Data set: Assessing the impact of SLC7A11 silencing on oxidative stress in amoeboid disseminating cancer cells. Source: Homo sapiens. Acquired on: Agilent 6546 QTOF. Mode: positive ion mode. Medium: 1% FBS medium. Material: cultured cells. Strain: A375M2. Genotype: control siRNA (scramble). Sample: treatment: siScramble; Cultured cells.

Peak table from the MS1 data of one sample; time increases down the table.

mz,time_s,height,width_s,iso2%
146.060,541,3.2e3,8,-
358.881,541,3.1e3,58,-
316.853,541,2.9e3,48,-
396.886,542,7.2e3,57,-
409.203,542,5.3e3,7,-
432.819,543,3.5e3,15,-
211.144,543,3.2e3,10,-
808.751,543,3.2e3,70,-
612.777,543,3.1e3,21,-
818.706,543,3.0e3,72,-
984.710,543,2.9e3,30,-
327.200,544,5.0e3,5,-
365.155,544,4.1e3,6,-
846.695,544,3.5e3,77,-
344.227,544,3.4e3,5,-
275.146,544,3.2e3,8,-
332.858,544,3.0e3,45,-
394.872,544,3.0e3,16,-
174.878,545,6.5e3,183,-
198.918,545,4.4e3,37,-
921.989,545,3.7e3,9,-
159.148,545,3.4e3,5,-
638.805,545,2.7e3,63,-
802.740,546,4.2e3,17,-
802.747,546,3.1e3,9,-
846.682,546,2.8e3,14,-
632.787,547,7.0e3,319,-
104.950,547,6.3e3,27,-
676.751,547,4.1e3,11,-
670.735,548,5.0e3,111,-
524.806,548,3.0e3,17,-
808.759,548,2.8e3,14,-
566.862,548,2.7e3,7,-
475.325,548,2.7e3,4,-
100.112,549,6.9e3,8,-
147.091,549,5.8e3,5,-
265.130,549,4.7e3,7,-
144.080,549,3.3e3,15,-
279.132,549,2.7e3,6,-
846.709,549,2.7e3,27,-
326.868,550,6.5e3,314,-
786.767,550,4.3e3,57,-
406.853,550,3.6e3,29,-
440.848,550,3.5e3,20,-
298.881,550,2.7e3,37,-
176.980,551,7.1e3,35,-
959.963,551,3.5e3,13,-
572.867,551,3.4e3,9,-
198.912,551,3.2e3,16,-
236.886,552,3.8e3,66,-
148.970,553,6.4e3,28,-
830.731,553,3.4e3,61,-
174.978,553,3.3e3,26,-
100.075,553,2.8e3,11,-
394.842,554,4.1e3,9,-
852.717,554,2.8e3,141,-
241.089,555,6.3e3,6,-
216.897,555,4.5e3,12,-
340.847,555,3.5e3,63,-
471.352,556,4.1e3,4,-
742.807,556,2.7e3,58,-
453.229,557,5.8e3,6,-
572.866,558,2.6e3,12,-
388.253,559,7.0e3,4,-
371.226,559,4.5e3,5,-
409.181,559,4.2e3,4,-
457.264,559,3.6e3,8,-
197.164,559,3.5e3,6,-
786.774,559,3.2e3,4,-
122.045,560,6.9e3,6,-
395.923,560,6.6e3,6,-
120.989,560,5.9e3,5,-
325.070,560,5.5e3,4,-
100.011,560,5.1e3,6,-
182.021,560,4.3e3,5,-
401.939,560,4.1e3,6,-
341.997,560,4.0e3,4,-
124.086,560,3.6e3,44,-
577.902,560,3.2e3,5,-
593.865,560,3.1e3,5,-
249.999,560,2.9e3,4,-
100.027,560,2.9e3,4,-
599.884,560,2.7e3,4,-
128.002,560,2.6e3,6,-
155.154,561,7.1e3,8,-
220.945,561,3.7e3,67,-
764.793,561,3.5e3,11,-
309.104,561,3.2e3,4,-
319.171,561,3.2e3,10,-
594.826,561,2.6e3,17,-
824.725,563,3.7e3,12,-
376.842,563,3.6e3,30,-
245.134,563,3.6e3,10,-
284.887,563,2.7e3,33,-
316.211,564,6.1e3,5,-
626.780,564,5.1e3,8,-
396.828,564,2.9e3,39,-
462.842,565,4.2e3,91,-
440.866,565,4.1e3,7,-
632.768,565,2.9e3,7,-
376.905,566,5.2e3,17,-
868.667,566,2.8e3,46,-
780.763,566,2.7e3,19,-
612.790,566,2.6e3,12,-
280.860,567,3.8e3,10,-
314.877,567,3.6e3,12,-
962.732,567,2.7e3,61,-
414.850,568,4.4e3,37,-
550.877,568,3.5e3,24,-
497.254,569,4.8e3,7,-
518.786,569,3.2e3,15,-
255.944,570,6.7e3,209,-
296.916,570,4.5e3,7,-
375.905,570,3.4e3,71,-
129.945,570,2.9e3,13,-
268.915,570,2.7e3,23,-
198.911,570,2.6e3,25,-
696.535,571,6.2e3,6,-
122.096,571,2.7e3,25,-
392.885,571,2.7e3,37,-
676.751,572,3.8e3,48,-
959.963,572,3.4e3,13,-
670.740,572,3.3e3,14,-
466.780,572,2.9e3,22,-
236.910,573,5.9e3,14,-
440.851,573,4.3e3,14,-
453.208,573,3.9e3,6,-
394.841,573,3.8e3,15,-
178.898,573,3.3e3,11,-
664.726,573,3.0e3,7,-
138.091,574,3.4e3,5,-
634.763,574,2.8e3,66,-
396.870,574,2.6e3,15,-
197.127,575,3.5e3,5,-
180.939,575,3.4e3,81,-
808.739,575,3.1e3,17,-
626.776,576,6.9e3,8,-
616.815,576,2.8e3,37,-
363.197,576,2.6e3,6,-
378.214,577,5.3e3,4,-
558.185,577,4.9e3,11,-
421.168,577,3.6e3,5,-
317.236,578,6.5e3,6,-
669.489,578,6.0e3,5,-
808.747,578,4.8e3,93,-
633.466,578,4.7e3,4,-
524.812,578,3.1e3,73,-
1000.677,578,2.6e3,88,-
250.180,579,3.7e3,7,-
642.733,579,3.5e3,7,-
978.694,579,3.0e3,28,-
541.282,580,3.5e3,8,-
380.868,580,3.4e3,51,-
394.871,580,3.0e3,20,-
590.795,580,3.0e3,9,-
264.898,581,7.0e3,471,-
420.855,581,3.8e3,26,-
340.844,581,2.7e3,11,-
664.720,582,3.9e3,51,-
174.978,582,2.7e3,60,-
922.016,583,3.8e3,5,-
204.039,583,3.3e3,7,-
104.950,584,6.3e3,56,-
546.795,584,3.0e3,129,-
572.850,585,3.5e3,22,-
289.161,585,3.1e3,19,-
213.073,586,5.9e3,6,-
482.280,586,3.4e3,5,-
118.086,586,2.6e3,57,-
106.948,587,3.9e3,42,-
314.879,587,3.8e3,80,-
868.678,587,3.4e3,35,-
107.962,587,3.3e3,52,-
236.910,588,5.8e3,11,-
333.151,588,3.6e3,5,-
463.214,588,3.1e3,5,-
868.686,588,3.1e3,39,-
156.081,588,3.1e3,6,-
846.696,589,4.5e3,9,-
418.867,589,4.4e3,17,-
298.882,589,3.9e3,25,-
185.892,589,3.4e3,32,-
465.191,590,4.8e3,4,-
742.809,590,3.1e3,55,-
354.861,590,2.6e3,32,-
764.784,591,4.9e3,53,-
585.309,591,4.0e3,8,-
304.874,591,3.1e3,46,-
510.827,591,2.8e3,38,-
353.342,592,2.9e3,20,-
770.800,592,2.8e3,29,-
818.702,594,3.1e3,39,-
852.703,594,3.1e3,33,-
648.752,595,6.5e3,130,-
802.732,595,5.4e3,125,-
239.125,595,4.9e3,7,-
574.831,595,2.9e3,10,-
550.868,596,4.9e3,72,-
632.770,596,4.9e3,6,-
540.779,596,3.2e3,14,-
444.801,596,3.1e3,33,-
594.829,596,2.8e3,22,-
225.902,597,4.6e3,39,-
220.945,597,3.7e3,69,-
1082.584,597,3.1e3,18,-
226.895,597,2.8e3,6,-
176.980,598,6.9e3,24,-
396.886,598,6.8e3,49,-
398.884,598,3.1e3,21,-
786.772,599,4.1e3,72,-
507.239,599,3.7e3,5,-
629.333,599,3.3e3,9,-
450.825,599,3.3e3,7,-
574.838,599,3.0e3,86,-
420.856,600,4.4e3,54,-
440.847,600,4.2e3,10,-
572.851,600,3.9e3,8,-
414.853,600,3.1e3,27,-
127.073,600,2.9e3,8,-
253.140,601,4.9e3,6,-
472.792,601,4.5e3,140,-
874.694,601,2.9e3,27,-
550.880,601,2.9e3,34,-
676.745,601,2.8e3,13,-
732.497,602,4.5e3,4,-
509.219,603,4.5e3,5,-
252.873,603,3.6e3,70,-
940.753,603,2.7e3,82,-
642.738,605,4.8e3,35,-
664.718,605,3.3e3,57,-
962.730,605,3.1e3,35,-
377.178,605,3.0e3,5,-
698.734,605,2.8e3,55,-
978.689,605,2.8e3,45,-
453.342,606,4.3e3,6,-
518.796,606,3.8e3,81,-
786.782,606,2.9e3,7,-
491.298,607,4.2e3,5,-
436.824,607,3.1e3,9,-
616.813,607,2.9e3,14,-
634.769,607,2.7e3,18,-
673.361,607,2.6e3,11,-
551.267,608,3.9e3,6,-
477.230,609,3.4e3,4,-
280.863,609,3.4e3,48,-
290.138,609,2.8e3,5,-
840.691,609,2.7e3,19,-
654.768,610,5.7e3,118,-
388.839,610,2.7e3,58,-
236.887,611,3.5e3,47,-
104.107,611,3.1e3,37,-
259.151,612,5.5e3,12,-
594.838,612,4.2e3,113,-
830.720,612,3.2e3,11,-
962.734,612,3.1e3,41,-
629.312,613,3.9e3,5,-
884.652,613,3.8e3,18,-
553.245,613,3.3e3,4,-
1016.640,613,3.0e3,19,-
912.642,613,2.9e3,36,-
862.665,613,2.8e3,29,-
857.269,614,5.3e3,13,-
952.513,614,4.3e3,10,-
764.796,614,4.2e3,45,-
717.383,614,4.0e3,7,-
859.764,614,3.9e3,12,-
824.707,614,3.7e3,20,-
781.610,614,3.0e3,6,-
392.885,614,2.7e3,33,-
779.337,615,6.4e3,6,-
714.810,615,4.7e3,9,-
952.407,615,4.2e3,11,-
952.295,615,4.0e3,10,-
779.878,615,3.8e3,7,-
258.130,615,3.4e3,10,-
952.748,615,3.4e3,6,-
952.863,615,3.0e3,9,-
859.573,615,2.9e3,12,-
946.772,615,2.7e3,15,-
857.369,616,6.2e3,10,-
922.005,616,5.4e3,91,-
714.724,616,5.2e3,10,-
714.643,616,5.0e3,9,-
952.524,616,4.3e3,12,-
1071.956,616,3.5e3,13,-
779.975,616,3.4e3,13,-
859.470,616,3.2e3,11,-
952.959,616,3.2e3,6,-
370.187,616,3.1e3,10,-
1038.624,616,2.9e3,33,-
859.775,616,2.6e3,6,-
857.565,617,6.4e3,11,-
201.101,617,6.0e3,158,-
670.734,617,5.9e3,105,-
857.672,617,5.4e3,20,-
211.144,617,4.6e3,6,-
462.842,617,4.1e3,56,-
779.886,617,4.1e3,15,-
332.858,617,3.2e3,57,-
380.868,617,2.6e3,38,-
857.767,618,7.0e3,6,-
952.628,618,5.9e3,9,-
202.180,618,5.0e3,55,-
779.793,618,4.8e3,11,-
670.744,618,4.1e3,8,-
421.203,618,4.0e3,5,-
1071.580,618,3.9e3,9,-
781.425,618,3.6e3,7,-
714.559,618,3.5e3,12,-
1071.698,618,3.1e3,10,-
861.671,619,4.9e3,8,-
714.731,619,4.7e3,13,-
1071.467,619,3.9e3,10,-
223.094,619,3.8e3,11,-
648.762,619,3.7e3,10,-
779.326,619,3.5e3,7,-
714.799,619,3.3e3,8,-
857.163,619,2.8e3,6,-
959.963,619,2.6e3,35,-
766.777,620,3.7e3,6,-
766.711,620,3.1e3,10,-
638.806,620,3.0e3,57,-
466.775,620,2.8e3,5,-
652.410,621,6.4e3,5,-
267.120,621,3.6e3,11,-
766.766,621,3.3e3,11,-
1000.678,621,3.0e3,65,-
406.854,621,2.9e3,73,-
852.713,621,2.9e3,57,-
859.668,621,2.7e3,12,-
491.298,622,6.5e3,5,-
374.915,622,5.7e3,37,-
779.613,622,3.6e3,14,-
462.834,622,3.0e3,12,-
572.847,622,2.7e3,9,-
216.897,623,3.4e3,35,-
874.689,623,3.0e3,18,-
253.140,624,6.7e3,6,-
236.909,624,6.4e3,33,-
126.127,624,3.7e3,41,-
830.677,624,3.0e3,11,-
616.826,624,2.7e3,10,-
824.729,624,2.6e3,4,-
318.226,625,6.3e3,9,-
676.750,625,4.0e3,37,-
280.864,625,3.1e3,22,-
594.830,625,3.0e3,12,-
216.913,625,3.0e3,43,-
802.732,626,4.4e3,27,-
766.701,626,3.2e3,12,-
209.114,626,3.2e3,6,-
802.744,626,3.1e3,17,-
780.743,626,3.0e3,11,-
518.786,626,2.9e3,9,-
1028.696,626,2.9e3,7,-
978.700,626,2.8e3,83,-
198.911,626,2.8e3,43,-
956.719,626,2.8e3,38,-
295.114,627,4.6e3,9,-
394.872,627,3.6e3,17,-
180.940,627,3.4e3,63,-
1028.971,627,3.0e3,6,-
565.282,627,2.8e3,4,-
303.177,627,2.8e3,14,-
830.742,627,2.7e3,18,-
696.436,628,5.8e3,4,-
226.897,628,3.5e3,11,-
309.129,628,2.8e3,7,-
510.827,628,2.7e3,56,-
943.150,628,2.7e3,6,-
671.344,629,5.5e3,6,-
594.846,629,4.9e3,20,-
1131.467,629,3.6e3,14,-
943.061,629,2.7e3,9,-
176.979,630,6.9e3,41,-
237.109,630,4.4e3,12,-
572.859,630,4.3e3,44,-
288.910,630,3.4e3,77,-
436.828,630,3.1e3,22,-
396.894,631,6.7e3,27,-
352.935,631,3.9e3,13,-
748.820,631,3.4e3,41,-
1029.072,631,3.0e3,9,-
742.805,631,2.7e3,45,-
868.681,632,3.7e3,33,-
349.182,632,3.7e3,56,-
854.299,632,3.5e3,7,-
574.836,632,3.0e3,8,-
854.226,633,3.8e3,24,-
854.096,633,3.6e3,10,-
868.668,633,2.8e3,24,-
632.800,634,4.3e3,16,-
830.732,634,4.2e3,71,-
198.918,634,3.7e3,55,-
910.165,634,3.2e3,14,-
1006.699,634,2.7e3,20,-
105.953,635,5.7e3,30,-
802.731,635,5.1e3,37,-
919.936,635,3.6e3,17,-
919.783,635,3.3e3,9,-
